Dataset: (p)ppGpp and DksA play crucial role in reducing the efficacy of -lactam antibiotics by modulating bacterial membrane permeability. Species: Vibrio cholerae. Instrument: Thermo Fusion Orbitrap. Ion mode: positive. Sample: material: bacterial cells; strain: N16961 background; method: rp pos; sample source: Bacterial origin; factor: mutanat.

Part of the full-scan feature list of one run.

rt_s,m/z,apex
806,141.055,3.0e3
808,183.102,1.1e4
808,231.159,4.1e3
808,219.211,3.9e3
808,177.007,3.3e3
808,98.060,2.8e3
810,179.106,4.8e3
810,103.039,3.4e3
810,345.195,2.8e3
811,151.075,1.0e4
811,115.039,5.4e3
811,207.211,4.1e3
811,136.120,3.4e3
813,153.007,3.9e3
813,369.352,3.5e3
813,289.237,3.3e3
815,179.106,3.5e3
815,189.112,3.1e3
817,242.220,5.0e3
817,83.049,4.0e3
817,305.252,3.8e3
817,158.126,3.5e3
817,203.059,3.4e3
819,229.143,3.7e3
820,183.101,7.7e3
820,197.117,4.0e3
820,103.006,3.4e3
820,128.115,3.4e3
822,181.085,3.8e3
826,320.288,2.7e3
827,129.055,5.6e3
827,226.159,4.5e3
829,123.044,4.7e3
829,144.110,4.6e3
829,163.075,3.3e3
829,74.068,3.1e3
831,203.107,4.1e3
831,175.148,3.4e3
833,75.081,4.1e3
